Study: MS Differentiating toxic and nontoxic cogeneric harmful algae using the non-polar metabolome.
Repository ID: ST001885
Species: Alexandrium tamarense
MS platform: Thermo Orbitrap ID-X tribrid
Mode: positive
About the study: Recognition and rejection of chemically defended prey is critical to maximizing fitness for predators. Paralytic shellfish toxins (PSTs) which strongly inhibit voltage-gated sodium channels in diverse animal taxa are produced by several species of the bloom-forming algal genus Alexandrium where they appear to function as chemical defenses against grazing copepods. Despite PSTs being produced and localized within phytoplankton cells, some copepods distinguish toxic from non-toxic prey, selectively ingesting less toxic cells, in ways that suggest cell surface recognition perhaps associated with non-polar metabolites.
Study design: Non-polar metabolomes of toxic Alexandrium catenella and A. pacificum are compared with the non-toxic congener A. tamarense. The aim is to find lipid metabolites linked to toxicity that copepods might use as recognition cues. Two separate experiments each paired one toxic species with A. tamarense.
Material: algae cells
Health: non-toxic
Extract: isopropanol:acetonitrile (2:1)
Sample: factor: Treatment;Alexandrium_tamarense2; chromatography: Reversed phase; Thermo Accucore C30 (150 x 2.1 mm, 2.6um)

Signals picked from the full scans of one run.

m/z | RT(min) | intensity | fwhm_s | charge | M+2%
1055.832 | 6.89 | 8.8e5 | 6 | - | -
654.640 | 6.89 | 8.5e5 | 4 | - | -
928.739 | 6.89 | 8.1e5 | 4 | 1 | -
690.603 | 6.89 | 7.5e5 | 3 | - | -
820.645 | 6.90 | 4.1e6 | 3 | 1 | -
876.729 | 6.90 | 3.3e6 | 4 | 1 | 19
902.745 | 6.90 | 2.7e6 | 6 | - | -
812.656 | 6.90 | 1.9e6 | 7 | 1 | 31
837.601 | 6.90 | 1.8e6 | 4 | 1 | -
1096.802 | 6.90 | 1.3e6 | 3 | 1 | -
872.734 | 6.90 | 1.1e6 | 6 | 1 | -
952.796 | 6.90 | 9.8e5 | 7 | 1 | -
1749.303 | 6.90 | 9.1e5 | 2 | 1 | -
1070.875 | 6.90 | 8.2e5 | 3 | - | -
1002.812 | 6.91 | 2.1e6 | 5 | 1 | 27
1010.781 | 6.91 | 1.7e6 | 6 | 1 | -
986.772 | 6.91 | 1.5e6 | 4 | 1 | -
1016.828 | 6.91 | 1.4e6 | 5 | 1 | -
960.765 | 6.92 | 2.1e6 | 5 | - | -
890.687 | 6.92 | 1.7e6 | 3 | 1 | -
1166.866 | 6.92 | 1.1e6 | 3 | 1 | -
806.687 | 6.92 | 9.2e5 | 6 | - | -
1198.864 | 6.92 | 8.1e5 | 2 | - | -
770.630 | 6.92 | 8.1e5 | 3 | 1 | -
978.812 | 6.92 | 7.7e5 | 3 | - | -
900.729 | 6.93 | 4.9e6 | 7 | 1 | -
1742.140 | 6.93 | 3.6e6 | 3 | 1 | 82
937.689 | 6.93 | 1.4e6 | 3 | 1 | -
893.556 | 6.93 | 1.0e6 | 3 | 1 | -
939.727 | 6.93 | 9.6e5 | 5 | - | -
1015.758 | 6.93 | 8.2e5 | 2 | - | -
744.593 | 6.94 | 4.5e6 | 4 | 1 | -
901.584 | 6.94 | 4.2e6 | 4 | 1 | 20
926.745 | 6.94 | 3.7e6 | 8 | - | -
780.629 | 6.94 | 1.5e6 | 4 | 1 | -
915.648 | 6.94 | 1.5e6 | 4 | 1 | -
903.748 | 6.94 | 1.5e6 | 8 | - | -
869.558 | 6.94 | 1.1e6 | 3 | 1 | -
839.671 | 6.94 | 7.6e5 | 3 | - | -
980.770 | 6.95 | 3.4e6 | 7 | 1 | -
1178.917 | 6.95 | 2.8e6 | 3 | 1 | 33
970.786 | 6.95 | 2.8e6 | 2 | - | -
834.719 | 6.95 | 2.7e6 | 4 | 1 | -
889.701 | 6.95 | 2.7e6 | 2 | 1 | -
994.786 | 6.95 | 2.0e6 | 4 | 1 | -
860.734 | 6.95 | 1.8e6 | 4 | - | -
1192.881 | 6.95 | 1.7e6 | 3 | 1 | -
862.672 | 6.95 | 8.7e5 | 6 | - | -
313.274 | 6.95 | 7.8e5 | 3 | - | -
786.682 | 6.95 | 7.7e5 | 3 | 1 | -
1116.880 | 6.95 | 7.7e5 | 3 | 1 | -
872.676 | 6.96 | 4.5e6 | 4 | 1 | -
898.692 | 6.96 | 3.9e6 | 4 | 1 | 23
982.750 | 6.96 | 2.6e6 | 6 | 1 | -
965.663 | 6.96 | 2.3e6 | 4 | 1 | -
794.687 | 6.96 | 2.0e6 | 3 | 1 | -
769.675 | 6.96 | 1.0e6 | 3 | - | -
796.645 | 6.96 | 1.0e6 | 6 | 1 | -
973.711 | 6.96 | 8.2e5 | 3 | - | -
946.771 | 6.97 | 4.5e6 | 3 | 1 | -
1044.802 | 6.97 | 4.3e6 | 3 | 1 | 34
927.748 | 6.97 | 2.4e6 | 8 | 1 | -
886.749 | 6.97 | 1.4e6 | 4 | 1 | -
768.672 | 6.97 | 1.3e6 | 4 | - | -
810.719 | 6.97 | 8.8e5 | 5 | 1 | -
1880.385 | 6.97 | 8.5e5 | 2 | - | -
1054.297 | 6.97 | 6.0e6 | 3 | 1 | 60
1020.802 | 6.97 | 4.7e6 | 7 | 1 | 33
810.661 | 6.97 | 2.7e6 | 4 | - | -
988.739 | 6.97 | 2.0e6 | 4 | - | -
1016.849 | 6.97 | 1.9e6 | 4 | 1 | 20
878.745 | 6.97 | 1.0e6 | 6 | 1 | -
856.682 | 6.97 | 1.0e6 | 3 | 1 | -
918.755 | 6.98 | 5.6e6 | 4 | 1 | -
862.692 | 6.98 | 3.3e6 | 3 | 1 | 18
941.663 | 6.98 | 2.7e6 | 6 | 1 | 23
964.739 | 6.98 | 2.3e6 | 4 | 1 | -
976.817 | 6.98 | 1.3e6 | 6 | - | -
890.723 | 6.98 | 1.2e6 | 2 | 1 | -
746.630 | 6.98 | 1.0e6 | 5 | 1 | -
331.284 | 6.98 | 9.7e5 | 6 | - | -
1030.865 | 6.98 | 9.1e5 | 4 | 1 | -
631.564 | 6.98 | 8.1e5 | 4 | - | -
912.762 | 6.98 | 7.7e5 | 4 | - | -
839.616 | 6.99 | 3.2e6 | 3 | 1 | -
822.661 | 6.99 | 2.8e6 | 4 | 1 | 29
952.760 | 6.99 | 2.7e6 | 12 | 1 | -
948.786 | 6.99 | 2.7e6 | 4 | 1 | -
1218.948 | 6.99 | 1.6e6 | 3 | 1 | 27
652.624 | 6.99 | 1.3e6 | 3 | 1 | -
837.658 | 6.99 | 1.3e6 | 12 | 1 | -
963.705 | 6.99 | 1.2e6 | 3 | 1 | -
1081.308 | 6.99 | 1.1e6 | 3 | 1 | 103
1002.776 | 6.99 | 9.0e5 | 10 | - | -
832.703 | 7.00 | 5.9e6 | 7 | 1 | 18
892.703 | 7.00 | 1.9e6 | 4 | 1 | -
810.697 | 7.00 | 1.5e6 | 3 | - | -
852.729 | 7.00 | 1.4e6 | 4 | 1 | -
986.781 | 7.00 | 1.3e6 | 3 | 1 | -
811.664 | 7.00 | 1.1e6 | 4 | 1 | -
740.619 | 7.00 | 1.0e6 | 5 | 1 | -
954.812 | 7.00 | 8.9e5 | 8 | - | -
992.791 | 7.01 | 2.5e6 | 3 | 1 | -
1068.820 | 7.01 | 2.3e6 | 3 | 1 | -
682.598 | 7.01 | 1.8e6 | 3 | 1 | -
945.610 | 7.01 | 1.3e6 | 6 | - | -
902.781 | 7.01 | 1.3e6 | 4 | 1 | -
758.630 | 7.01 | 1.2e6 | 3 | 1 | -
1573.967 | 7.01 | 1.2e6 | 3 | 1 | 67
1042.805 | 7.01 | 1.2e6 | 3 | 1 | -
916.797 | 7.01 | 7.3e5 | 4 | - | -
996.801 | 7.02 | 2.9e6 | 2 | - | -
904.760 | 7.02 | 2.7e6 | 4 | - | -
734.630 | 7.02 | 1.7e6 | 4 | 1 | -
695.561 | 7.02 | 1.5e6 | 5 | 1 | -
910.750 | 7.03 | 4.2e6 | 8 | 1 | -
808.703 | 7.03 | 2.4e6 | 4 | 1 | -
928.739 | 7.03 | 1.7e6 | 3 | 1 | -
846.661 | 7.03 | 1.4e6 | 4 | 1 | -
788.656 | 7.03 | 1.1e6 | 12 | - | -
1028.828 | 7.03 | 8.6e5 | 8 | 1 | -
878.781 | 7.03 | 8.3e5 | 6 | 1 | -
1077.758 | 7.03 | 7.8e5 | 4 | 1 | -
970.786 | 7.04 | 5.7e6 | 4 | 1 | -
954.776 | 7.04 | 4.7e6 | 4 | 1 | -
885.738 | 7.04 | 3.7e6 | 9 | - | -
997.805 | 7.04 | 3.7e6 | 4 | 1 | -
784.645 | 7.04 | 2.9e6 | 5 | 1 | 22
940.739 | 7.04 | 2.5e6 | 3 | 1 | -
917.663 | 7.04 | 2.2e6 | 3 | 1 | 23
902.745 | 7.04 | 2.2e6 | 7 | 1 | -
928.797 | 7.04 | 1.2e6 | 9 | - | -
980.791 | 7.04 | 1.1e6 | 4 | 1 | -
990.797 | 7.04 | 1.0e6 | 3 | 1 | -
1831.381 | 7.04 | 9.3e5 | 4 | 1 | -
898.692 | 7.05 | 3.7e6 | 4 | - | -
1056.802 | 7.05 | 2.9e6 | 3 | 1 | -
832.682 | 7.05 | 1.7e6 | 4 | 1 | -
876.729 | 7.05 | 1.6e6 | 7 | 1 | -
918.718 | 7.05 | 1.5e6 | 6 | 1 | -
874.583 | 7.05 | 1.2e6 | 3 | - | -
836.734 | 7.05 | 1.2e6 | 7 | - | -
1158.818 | 7.05 | 1.1e6 | 3 | 1 | -
992.762 | 7.05 | 1.1e6 | 4 | - | -
1882.401 | 7.05 | 1.0e6 | 3 | - | -
946.614 | 7.05 | 9.2e5 | 7 | - | -
694.599 | 7.05 | 8.6e5 | 3 | - | -
1857.394 | 7.05 | 7.6e5 | 2 | 1 | -
955.816 | 7.05 | 7.4e5 | 9 | - | -
934.750 | 7.06 | 5.7e6 | 8 | 1 | -
882.697 | 7.06 | 3.9e6 | 4 | 1 | 24
967.679 | 7.06 | 3.9e6 | 4 | 1 | 22
1070.817 | 7.06 | 2.2e6 | 3 | 1 | -
1606.153 | 7.06 | 1.5e6 | 3 | 1 | 56
711.734 | 7.06 | 1.2e6 | 3 | 1 | -
784.703 | 7.06 | 7.9e5 | 4 | 1 | -
1907.412 | 7.06 | 7.3e5 | 2 | 1 | -
884.734 | 7.07 | 6.1e6 | 10 | - | -
742.635 | 7.07 | 3.2e6 | 4 | 1 | 22
697.718 | 7.07 | 2.5e6 | 4 | 1 | -
988.797 | 7.07 | 1.3e6 | 6 | 1 | -
772.645 | 7.07 | 1.2e6 | 4 | 1 | -
991.679 | 7.07 | 8.5e5 | 4 | 1 | -
920.770 | 7.08 | 3.4e6 | 4 | 1 | -
1806.369 | 7.08 | 7.6e5 | 4 | - | -
906.755 | 7.08 | 6.4e6 | 4 | 1 | 17
984.765 | 7.08 | 6.1e6 | 5 | 1 | 20
1056.820 | 7.08 | 3.2e6 | 3 | 1 | 20
716.619 | 7.08 | 2.2e6 | 3 | 1 | -
888.765 | 7.08 | 1.9e6 | 4 | 1 | -
939.784 | 7.08 | 1.2e6 | 5 | - | -
1030.806 | 7.08 | 1.2e6 | 4 | 1 | -
1250.881 | 7.08 | 1.2e6 | 3 | 1 | -
1399.063 | 7.08 | 8.1e5 | 4 | 1 | -
892.739 | 7.08 | 7.6e5 | 3 | - | -
1050.785 | 7.09 | 4.0e6 | 3 | 1 | 22
862.713 | 7.09 | 1.9e6 | 4 | 1 | 88
1506.122 | 7.09 | 1.6e6 | 3 | 1 | 41
841.632 | 7.09 | 1.6e6 | 4 | 1 | -
958.807 | 7.09 | 1.5e6 | 3 | 1 | -
815.675 | 7.09 | 1.4e6 | 8 | 1 | -
814.671 | 7.09 | 1.3e6 | 10 | - | -
810.719 | 7.09 | 9.9e5 | 4 | 1 | -
946.807 | 7.09 | 7.4e5 | 4 | 1 | -
850.683 | 7.09 | 7.4e5 | 4 | - | -
972.802 | 7.10 | 5.6e6 | 4 | 1 | 27
893.663 | 7.10 | 2.6e6 | 3 | 1 | -
932.792 | 7.10 | 1.5e6 | 4 | 1 | -
1155.327 | 7.10 | 1.2e6 | 3 | 1 | 80
960.765 | 7.10 | 1.1e6 | 8 | 1 | -
1011.784 | 7.10 | 8.6e5 | 7 | - | -
972.823 | 7.10 | 7.6e5 | 4 | 1 | -
696.614 | 7.11 | 3.6e6 | 4 | 1 | -
760.645 | 7.11 | 3.2e6 | 4 | 1 | 21
916.739 | 7.11 | 2.8e6 | 4 | 1 | -
863.674 | 7.11 | 1.2e6 | 13 | - | -
810.638 | 7.11 | 1.1e6 | 3 | - | -
766.692 | 7.11 | 8.2e5 | 3 | 1 | -
830.724 | 7.11 | 7.3e5 | 4 | 1 | -
966.755 | 7.12 | 5.7e6 | 3 | 1 | -
